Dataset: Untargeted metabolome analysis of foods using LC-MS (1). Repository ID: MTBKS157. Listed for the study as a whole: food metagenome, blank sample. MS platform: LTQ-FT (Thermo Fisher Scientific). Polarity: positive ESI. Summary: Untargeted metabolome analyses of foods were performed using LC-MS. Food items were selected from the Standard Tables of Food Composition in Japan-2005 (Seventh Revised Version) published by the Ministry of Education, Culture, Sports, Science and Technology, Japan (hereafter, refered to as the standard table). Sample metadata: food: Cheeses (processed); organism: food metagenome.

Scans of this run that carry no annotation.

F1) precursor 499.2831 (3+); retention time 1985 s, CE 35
422.8094:33
440.3327:2
441.1668:2
446.5283:17
450.0433:10
455.8611:100
484.3230:3
487.7525:3
569.0471:7
624.4300:2
625.0854:3
633.5389:64
634.1582:36
674.2927:7
680.1721:5
682.9756:49
683.6299:44
690.1931:3

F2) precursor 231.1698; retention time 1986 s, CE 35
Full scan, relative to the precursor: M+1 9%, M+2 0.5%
71.9601:100
132.0501:66
185.0196:75
202.8893:12
213.0052:81

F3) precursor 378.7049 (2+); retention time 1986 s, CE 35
226.1494:10
263.1393:53
264.2117:5
305.2602:14
312.9716:13
321.3657:67
339.3272:4
355.9260:15
361.0735:12
370.0685:84
370.9394:8
476.2816:9
477.3407:6
494.3544:100
495.3741:16
513.2787:27
514.2545:5
609.4294:7

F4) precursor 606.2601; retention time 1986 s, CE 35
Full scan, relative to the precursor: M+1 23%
217.0209:2
231.0650:5
245.0670:27
328.2113:4
346.2081:12
358.2140:6
376.2411:20
409.3264:2
412.1408:2
439.2715:5
441.2415:2
447.1130:7
457.1716:15
475.1818:100
552.2567:3
560.3501:3
570.2162:11
588.2680:34

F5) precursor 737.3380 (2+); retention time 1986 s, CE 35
517.8950:3
566.9342:38
616.3815:9
679.4877:41
683.3100:1
688.4761:7
719.4966:11
728.4384:100
729.2848:1
1132.4916:2
1300.6249:6

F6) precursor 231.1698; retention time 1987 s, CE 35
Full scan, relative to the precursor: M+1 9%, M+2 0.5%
71.9698:100
73.0030:76
132.0175:48
133.0464:40
185.1200:12
186.0908:58
204.2207:2
214.0737:77

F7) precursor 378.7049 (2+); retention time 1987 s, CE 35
226.1116:11
244.0769:5
263.1246:55
305.1935:10
312.7741:9
321.2611:59
321.9138:10
339.3109:5
355.8489:13
361.0611:6
369.7657:44
370.4822:53
476.3300:8
477.4539:5
494.3972:100
495.5250:17
513.3116:22
609.3955:7

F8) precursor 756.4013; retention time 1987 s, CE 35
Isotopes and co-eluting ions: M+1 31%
339.3214:6
351.3574:2
363.1663:3
364.2526:8
379.2863:4
381.3191:5
382.3181:8
400.2183:8
407.4074:3
466.4031:8
476.3827:17
477.4032:6
494.3253:100
513.3815:3
591.4551:3
641.5303:15
738.4391:10
739.4835:6

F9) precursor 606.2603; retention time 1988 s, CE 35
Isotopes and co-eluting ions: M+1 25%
217.0964:3
231.0628:5
243.2257:1
245.1102:20
328.0992:2
346.2358:11
358.2068:7
376.1284:22
408.3515:1
439.3192:4
447.2632:5
457.1801:17
475.2687:100
542.0971:1
552.3589:3
560.3895:4
570.2601:12
588.2857:34

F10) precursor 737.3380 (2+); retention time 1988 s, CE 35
425.5297:1
517.9490:3
566.8935:35
567.5469:2
616.4393:10
679.4831:32
688.4754:6
719.3806:6
728.4489:100
754.5547:1
1132.6278:2
1300.5791:6

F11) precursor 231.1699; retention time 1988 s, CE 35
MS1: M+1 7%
71.8879:69
72.9329:43
86.9143:3
131.9333:30
133.0397:46
158.0412:2
186.1401:61
203.8354:11
214.0784:100
214.8785:2

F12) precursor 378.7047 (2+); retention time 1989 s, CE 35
226.0647:13
263.1229:55
264.1952:6
305.3429:15
312.6560:7
321.2687:48
321.8801:12
355.9423:14
357.2783:4
360.8538:5
370.1125:97
476.3161:9
477.3557:5
494.3878:100
495.3889:19
513.3380:28
514.4378:6
609.4410:7

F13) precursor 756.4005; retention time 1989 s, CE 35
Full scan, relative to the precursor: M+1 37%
322.3093:2
339.2492:7
363.1555:3
364.2257:8
379.3549:6
381.2690:3
382.3212:9
400.1569:6
407.3644:4
466.4441:8
476.3746:16
477.2880:5
494.3135:100
513.3700:2
591.4504:4
641.5202:18
738.4305:7
739.4020:8

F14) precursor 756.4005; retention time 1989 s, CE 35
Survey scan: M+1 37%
339.3193:6
363.3629:3
364.3088:8
379.3043:3
382.3016:9
400.2523:6
407.3309:4
466.3738:7
476.3740:14
477.3339:10
494.3729:100
495.3323:29
591.3669:4
641.4293:15
642.4792:6
738.4504:6
739.4797:7
740.4259:3

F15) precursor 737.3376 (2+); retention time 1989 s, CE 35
517.9003:3
566.8948:43
616.4083:11
679.4545:31
680.2435:2
688.4609:7
719.4331:10
720.1844:1
728.3871:100
729.0703:5
754.4598:1
1132.4072:1
1187.6445:1
1300.5944:6

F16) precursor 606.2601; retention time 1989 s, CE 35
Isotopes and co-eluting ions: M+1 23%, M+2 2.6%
185.0914:1
217.0689:3
231.1009:5
243.1367:2
245.0643:19
261.1667:1
328.2334:3
346.1311:13
358.2163:7
376.2264:23
439.1710:5
447.2717:6
457.2551:16
475.1967:100
552.3211:4
560.3365:3
570.2371:15
588.2809:37

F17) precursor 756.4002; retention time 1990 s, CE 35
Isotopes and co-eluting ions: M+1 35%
339.3250:5
351.4197:2
363.2226:3
364.3521:8
379.2390:5
381.2433:4
382.3495:8
400.2701:6
407.3039:3
466.3475:10
476.3613:18
477.3494:6
494.3492:100
513.3060:2
591.4951:3
641.4747:18
738.3935:6
739.4648:5

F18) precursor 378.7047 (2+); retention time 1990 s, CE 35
226.0933:11
251.2035:5
263.1242:54
264.1555:13
305.3755:14
312.6513:7
321.3871:72
322.3381:5
355.8146:15
361.3878:5
370.0622:100
370.9898:13
400.3995:5
476.4017:10
494.3541:100
495.3511:24
513.2971:21
514.3749:7

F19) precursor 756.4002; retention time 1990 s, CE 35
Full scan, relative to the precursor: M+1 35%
339.2710:5
364.2976:11
379.3059:4
381.3778:4
382.2897:9
400.2288:7
407.3784:4
466.4237:7
476.3866:15
477.3522:10
494.3616:100
495.3370:27
513.3376:2
591.4131:3
641.4120:17
642.5266:7
738.4543:7
739.4445:8

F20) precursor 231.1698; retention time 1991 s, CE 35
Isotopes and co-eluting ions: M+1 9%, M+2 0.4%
72.0124:56
86.8666:6
129.1628:2
132.1543:32
133.0413:51
185.0780:12
185.9787:40
186.8216:3
214.0619:100

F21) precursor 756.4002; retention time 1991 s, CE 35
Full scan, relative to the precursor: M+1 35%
340.2952:6
364.2605:7
365.2761:10
382.3282:7
383.2560:9
401.2756:7
467.3905:8
476.3587:7
477.4203:16
478.3524:12
494.3851:54
495.3587:100
496.4042:56
642.4924:17
643.5295:16
739.6288:7
740.4948:12
741.6096:9

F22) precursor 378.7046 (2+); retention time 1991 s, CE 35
226.0870:13
244.2608:5
263.1674:65
264.2728:7
305.3764:15
312.8437:17
321.3597:58
356.0378:16
361.1710:9
370.0814:94
370.8727:14
476.4329:10
477.4847:5
494.3554:100
495.4214:28
513.3505:24
514.3295:8
609.3728:6

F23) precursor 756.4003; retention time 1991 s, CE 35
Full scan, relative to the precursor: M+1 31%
339.2727:5
364.3183:7
379.3412:3
381.2680:4
382.3048:8
400.3236:6
407.4750:3
466.3842:6
476.3862:14
477.3463:10
494.3597:100
495.4159:29
513.2800:3
591.4763:3
641.4749:16
642.4282:7
738.4795:6
739.4958:8

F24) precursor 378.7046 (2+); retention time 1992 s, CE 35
226.1556:12
263.1370:69
264.1794:28
305.2587:13
312.9614:18
321.2328:34
321.8793:54
356.1380:15
361.3530:18
370.1808:100
370.9163:48
476.3782:9
477.4077:8
494.3935:94
495.3436:61
496.3842:13
513.3038:23
514.3477:27

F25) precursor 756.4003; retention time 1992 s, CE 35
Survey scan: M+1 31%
339.2878:6
364.3088:9
365.2719:8
382.3068:10
383.3093:9
401.3439:6
466.3685:5
467.4363:8
476.3859:9
477.4166:18
478.3470:11
494.3548:59
495.3793:100
496.3669:31
642.4289:21
643.4635:10
739.4459:10
740.4538:14

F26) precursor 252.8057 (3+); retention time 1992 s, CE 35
173.6524:1
226.8660:1
231.4539:2
232.9257:3
233.8614:1
235.1284:1
237.5410:100
239.2404:1
241.1299:2
246.8210:4
296.1784:2
305.4609:2
339.8305:2
352.2403:2
361.4994:1

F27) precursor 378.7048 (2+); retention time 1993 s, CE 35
226.1465:12
263.1341:55
264.2170:9
305.3483:17
312.8727:12
321.3740:65
355.9705:15
361.1964:10
370.0431:100
370.8921:22
400.3102:4
476.3430:7
477.4248:6
494.3764:97
495.3467:26
513.2891:25
514.4525:7
609.4861:6

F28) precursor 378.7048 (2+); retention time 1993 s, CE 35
226.0733:15
263.1470:64
264.0978:19
305.4403:19
313.4882:10
321.4874:79
322.4522:9
356.1073:17
361.5634:9
370.1622:91
370.9157:43
476.4754:7
494.3996:100
495.3778:56
496.4671:12
513.3170:21
514.3740:13
609.4423:9

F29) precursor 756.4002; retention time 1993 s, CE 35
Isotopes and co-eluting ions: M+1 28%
364.2157:10
365.2378:13
382.2761:7
383.2993:11
384.3257:7
401.2610:7
467.4394:9
468.4207:5
476.4258:9
477.4612:18
478.4174:13
494.3829:42
495.3581:100
496.4116:84
642.5417:10
643.5400:20
740.4864:17
741.5466:11

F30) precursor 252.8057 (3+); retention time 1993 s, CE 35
226.8516:1
231.5587:2
232.8008:2
233.6377:1
237.4943:100
238.3352:1
241.0516:3
246.8602:5
296.2552:1
305.1476:1
326.2170:1
348.6934:1
361.2793:1

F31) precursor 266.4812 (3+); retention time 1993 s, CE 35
66.4796:61
117.4731:57
130.1526:33
151.0402:69
151.8876:46
159.9293:21
175.2588:100
188.1309:32
207.0282:21
210.1224:39
238.0690:97

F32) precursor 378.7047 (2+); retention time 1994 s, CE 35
226.1883:17
263.1557:76
264.1398:21
305.4047:22
312.9456:17
321.2642:36
321.8704:51
356.0188:15
361.2738:8
370.0779:97
370.8987:57
476.3976:9
494.3555:100
495.3560:65
496.3360:12
513.2913:19
514.3440:20
609.4145:10

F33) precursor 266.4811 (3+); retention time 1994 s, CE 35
136.3773:11
150.9696:30
159.8597:100
161.0665:16
188.2957:31
224.3016:29
238.3177:46
416.1060:31
461.3514:57
521.3400:23
593.2896:34

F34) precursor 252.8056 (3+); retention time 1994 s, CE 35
226.8484:1
231.6528:2
232.7594:2
237.5520:100
238.4700:1
241.0486:2
246.8530:4
296.2465:1
305.2167:1
340.0985:1
348.8860:2
352.1544:1
361.3081:2

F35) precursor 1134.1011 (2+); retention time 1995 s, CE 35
1851.9852:5
1879.8108:4
1918.4347:16
1922.8168:100
1926.6903:55
1943.7732:7
1952.9343:11
1961.2667:10
1966.9998:11
1969.4406:63
1972.3250:51
1973.2605:6
1979.6902:7
1983.5070:5
1987.8842:18
1990.1302:11
1998.9032:4
1999.9998:5

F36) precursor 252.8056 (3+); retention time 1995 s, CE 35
231.6907:3
232.8690:1
237.6153:100
238.2660:2
239.1293:1
241.0962:2
246.9161:7
296.2442:1
305.1571:1
361.3374:1

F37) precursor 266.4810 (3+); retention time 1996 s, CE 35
145.9416:34
151.1803:21
151.9629:40
160.9202:27
188.3779:81
211.3059:26
238.2145:100
248.3470:48

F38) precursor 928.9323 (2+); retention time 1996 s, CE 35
522.1533:19
540.1193:81
541.1498:21
552.1923:50
625.3211:35
635.2901:39
653.1010:39
756.4380:100
781.6925:20
854.4986:25
865.4827:48
892.9992:31
910.4728:83
911.4323:37
912.4959:20
916.4122:37
955.3311:42
1101.3795:75

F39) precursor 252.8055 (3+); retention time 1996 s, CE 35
231.6204:3
232.8811:2
237.6056:100
238.3036:3
240.7762:1
246.8948:6
296.3078:2
361.5333:1

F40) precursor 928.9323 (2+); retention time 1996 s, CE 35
756.5540:99
842.2065:5
955.2838:28
1083.3997:2
1101.3037:100
1824.9338:1

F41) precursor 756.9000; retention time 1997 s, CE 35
339.3486:7
363.2471:4
364.2874:6
379.3386:4
381.4349:3
382.2898:7
400.2851:7
407.2574:4
466.3934:7
476.3885:17
477.3392:7
494.3755:100
495.4294:18
513.3867:3
641.4481:15
642.5560:4
738.5155:8
739.4758:7

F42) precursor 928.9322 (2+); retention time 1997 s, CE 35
598.1099:1
756.5433:96
842.2491:6
955.2563:27
1083.3267:3
1101.2977:100
1102.2837:1

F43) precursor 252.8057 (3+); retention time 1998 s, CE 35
231.7009:2
232.9621:2
237.5776:100
238.3634:2
241.0196:3
246.8927:7
296.2829:1
305.1840:1
348.6753:1
361.4179:2

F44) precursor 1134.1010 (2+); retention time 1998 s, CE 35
960.7202:3
1117.1511:4
1751.9164:14
1811.6199:7
1827.7356:5
1893.2501:10
1905.3342:4
1912.8455:4
1960.2205:6
1961.0790:2
1966.5007:17
1970.0417:11
1972.9081:5
1976.5726:55
1988.2081:2
1991.1887:12
1993.9171:100
1995.8483:3

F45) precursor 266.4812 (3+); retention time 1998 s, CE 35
117.1312:40
151.0179:31
156.8742:47
174.2085:51
175.2083:73
188.1091:83
189.1444:100
221.8563:43
223.9678:71
230.4737:95
238.2867:96
239.2334:49

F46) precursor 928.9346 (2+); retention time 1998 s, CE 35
522.1788:19
534.2075:17
540.0887:37
625.3040:11
635.2261:12
653.2617:29
741.5033:18
781.3448:16
854.5964:26
864.7871:21
865.6364:54
892.5822:22
910.3433:59
911.3909:24
916.4043:12
1838.5359:14
1843.3402:48
1852.9694:100

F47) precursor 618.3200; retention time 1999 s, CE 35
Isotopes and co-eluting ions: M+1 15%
258.1290:22
372.2585:15
373.1646:33
375.2604:12
444.3546:13
451.3857:14
454.3595:20
455.4346:17
471.4184:23
472.3477:54
485.2439:70
486.3696:14
553.0996:17
562.0555:18
600.3500:16
601.1341:17
609.7968:100
610.4501:24

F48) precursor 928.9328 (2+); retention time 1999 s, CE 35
598.3010:1
756.4767:100
842.2950:6
955.2326:27
1083.3518:2
1101.3204:98
1102.3511:1

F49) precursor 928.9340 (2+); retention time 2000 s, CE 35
497.3638:3
539.9861:5
756.3631:86
792.8823:2
815.9933:3
842.2392:9
848.2233:3
849.8968:3
865.6059:4
870.3906:3
892.3754:3
910.5787:7
911.5615:6
916.3846:3
955.2919:25
1083.4308:4
1101.3778:100
1838.5808:10

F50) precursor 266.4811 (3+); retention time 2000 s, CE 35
90.9479:34
109.0345:15
120.0889:13
151.1492:58
175.8559:14
188.2101:28
189.1122:15
205.1512:16
210.1366:15
212.4156:23
220.2439:48
221.3270:67
238.1298:100
239.2863:89
248.3569:45
249.7586:24
257.7322:44
356.3346:29

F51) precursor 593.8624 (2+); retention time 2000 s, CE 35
224.9691:5
242.1088:13
279.2083:27
464.4534:4
473.5891:47
474.3754:5
528.6687:5
576.7399:14
667.5550:25
668.5936:10
764.6737:5
795.5610:4
908.6523:73
909.6456:36
910.6425:10
945.6255:100
946.6111:55
947.6083:14

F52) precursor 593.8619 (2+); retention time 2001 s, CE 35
225.1381:3
242.1347:12
279.1326:25
392.3001:3
464.6108:4
473.6170:33
528.5466:4
576.6153:15
667.5609:27
668.5749:5
720.5364:3
764.6265:4
795.6022:3
890.6446:4
908.6401:75
909.7409:19
945.6040:100
946.7004:43

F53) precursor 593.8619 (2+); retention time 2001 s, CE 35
225.0937:4
242.0792:11
279.1597:25
464.6481:3
473.6185:44
512.5932:3
576.6922:15
585.2714:4
667.5748:27
668.5949:9
764.5368:4
795.5889:3
908.6069:71
909.6127:38
910.6870:10
945.6346:100
946.6028:52
947.5919:13

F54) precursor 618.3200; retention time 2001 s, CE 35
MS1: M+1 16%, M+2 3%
243.1505:13
258.1266:14
355.2289:13
356.3675:11
372.1937:24
373.2165:24
375.2899:10
451.4351:11
454.1865:16
455.2509:12
457.2645:14
471.3471:19
472.3185:31
485.2385:100
486.2318:21
600.3826:21
609.4194:13
610.0765:55

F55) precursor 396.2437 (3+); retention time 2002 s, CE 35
225.0632:12
242.0763:32
279.1442:18
336.1275:24
375.2412:9
381.2653:70
384.5743:22
455.0864:12
464.5664:42
473.3903:100
474.0143:75
494.6543:8
503.5482:32
528.7385:13
537.4675:9
667.5292:25
764.5578:22
765.5655:11

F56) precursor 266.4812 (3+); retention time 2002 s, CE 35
109.7648:20
128.6036:17
152.0530:20
160.1334:24
189.2245:24
210.5547:21
212.2007:19
220.9686:20
230.2337:19
231.3729:16
238.3086:45
239.2609:23
240.1213:17
249.0468:63
250.2333:100
280.0712:18
451.9191:44
514.5213:35

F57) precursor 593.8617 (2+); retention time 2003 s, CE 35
225.1040:6
242.0345:10
279.1421:22
280.1552:3
464.6157:3
473.3864:32
474.0333:10
528.8066:6
576.7010:14
667.5273:33
668.5294:10
764.5844:4
795.5745:3
890.5276:2
908.6473:66
909.7407:26
945.5884:100
946.6030:44

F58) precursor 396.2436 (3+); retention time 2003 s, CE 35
182.0212:5
225.0558:8
242.0452:16
279.2080:10
336.0208:11
375.3117:6
381.1779:29
384.5698:13
450.5082:7
455.0706:7
464.5497:20
473.5158:100
503.5872:17
528.6221:10
537.5281:7
667.5184:12
764.5699:17
765.5337:6

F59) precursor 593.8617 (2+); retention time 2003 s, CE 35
225.0751:6
242.1021:11
279.1328:27
280.1715:4
473.5240:43
474.5356:4
528.5513:5
576.4219:5
667.4831:24
668.5427:11
764.6349:5
795.6258:4
908.6243:79
909.6528:31
910.6248:5
945.5743:100
946.5972:47
947.6083:8

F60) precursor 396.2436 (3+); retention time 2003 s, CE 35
224.9872:6
242.0403:17
279.1495:12
330.1775:6
336.1132:10
375.2740:6
381.1457:38
383.1110:7
384.6198:10
450.6524:7
455.0638:5
464.5809:26
473.5524:100
474.5065:8
503.5798:13
528.6937:9
667.5418:20
764.6436:16

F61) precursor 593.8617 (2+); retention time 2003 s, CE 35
225.1733:6
242.1586:9
279.1117:24
280.2812:5
473.5911:36
474.4502:5
528.8813:7
576.6146:11
667.5516:31
668.5201:10
764.5526:5
795.5689:4
908.5897:64
909.6620:34
910.6638:10
945.6005:100
946.6103:54
947.5919:14

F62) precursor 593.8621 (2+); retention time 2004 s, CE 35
225.0158:4
242.0081:10
279.1121:19
280.1857:3
392.2117:4
464.6663:3
473.3981:33
474.0247:7
528.6258:3
576.5609:13
667.5296:27
668.5353:7
720.4280:4
764.6258:4
908.6216:67
909.6302:24
945.5933:100
946.6111:37

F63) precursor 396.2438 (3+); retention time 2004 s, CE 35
225.0678:7
242.0699:22
279.1950:14
336.0868:11
375.1123:6
381.1333:39
382.7605:5
384.5941:14
455.0923:8
464.5254:20
473.5271:100
494.6364:5
503.6027:19
528.7247:11
537.5671:8
667.5277:21
764.5225:19
765.6809:7

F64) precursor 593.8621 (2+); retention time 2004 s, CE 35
225.1034:4
242.1207:11
279.1541:24
392.2549:3
464.5280:4
473.5701:42
474.4645:5
576.6075:11
667.5361:27
668.6443:7
764.6066:5
890.6326:3
908.6296:67
909.6384:28
910.6792:6
945.6009:100
946.6077:46
947.7322:9

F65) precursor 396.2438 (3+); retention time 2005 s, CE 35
182.0697:6
225.1182:8
242.0487:17
279.1257:7
330.1432:7
336.1021:13
351.9434:5
375.0626:5
381.0979:37
384.7310:15
450.5074:7
464.5471:17
473.6439:100
503.6525:20
667.5753:16
668.6008:8
764.6599:20
765.7314:7

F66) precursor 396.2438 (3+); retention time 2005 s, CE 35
182.0444:6
225.0762:8
242.0932:20
279.2253:12
336.0522:15
381.1408:38
384.4593:11
450.5560:6
455.0628:9
464.6049:21
473.5873:100
474.4854:8
503.6054:20
528.7432:11
537.6076:7
667.5444:14
764.5435:16
765.6817:7

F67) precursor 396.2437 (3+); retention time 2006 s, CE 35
182.1374:5
225.1082:7
242.0882:20
279.1746:12
336.0566:14
381.1187:36
384.4935:11
450.5141:5
455.0805:8
464.5341:23
473.5320:100
503.5638:16
528.7733:11
537.6602:6
667.5111:15
668.6432:4
764.5706:18
765.6276:6

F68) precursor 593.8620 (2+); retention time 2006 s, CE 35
225.0820:4
242.0565:12
279.1204:20
464.7010:4
473.5745:42
576.5790:9
667.6204:25
668.5832:10
720.3996:4
764.4871:4
795.4623:6
891.6674:3
908.6494:67
909.6748:31
910.7237:4
945.5894:100
946.6192:44
947.6079:9

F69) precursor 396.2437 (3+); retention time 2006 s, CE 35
181.9399:8
225.0617:10
242.0438:30
279.0832:16
336.1229:16
375.2840:10
381.0987:54
384.6839:16
455.0296:8
464.6026:31
473.3883:100
473.9977:50
503.6037:25
528.7759:11
537.6391:15
667.4837:19
764.6086:23
765.5740:8

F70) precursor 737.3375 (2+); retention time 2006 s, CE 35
518.0823:2
567.0585:25
616.6171:7
679.6810:22
688.5706:5
719.6421:7
728.5328:100
1300.6420:3
1301.7297:2

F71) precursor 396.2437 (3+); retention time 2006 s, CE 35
225.1360:9
242.0773:20
279.1700:10
336.0290:10
375.2409:7
381.2585:41
384.4803:11
464.5884:25
473.5699:100
474.4771:11
494.5960:5
503.5978:18
528.7339:8
537.3111:5
667.5818:16
668.5377:6
764.5853:15
765.6353:7

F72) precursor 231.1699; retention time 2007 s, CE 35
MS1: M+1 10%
71.9841:100
86.0926:1
131.9663:57
185.1006:54
202.7896:9
213.0706:68

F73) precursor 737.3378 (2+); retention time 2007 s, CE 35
518.0895:2
567.0756:22
616.3719:3
617.0358:2
679.6837:20
688.6942:6
719.5927:5
728.5480:100
1300.7537:3
1301.6516:2

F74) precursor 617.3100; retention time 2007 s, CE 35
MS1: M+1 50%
215.1759:3
243.0725:17
259.0904:1
354.0897:2
356.3967:1
357.2211:4
372.1606:29
375.2770:8
439.1196:2
457.2629:20
467.3055:5
485.2267:100
567.3681:2
568.0101:1
581.3082:1
582.3659:2
599.3182:14
600.3458:13
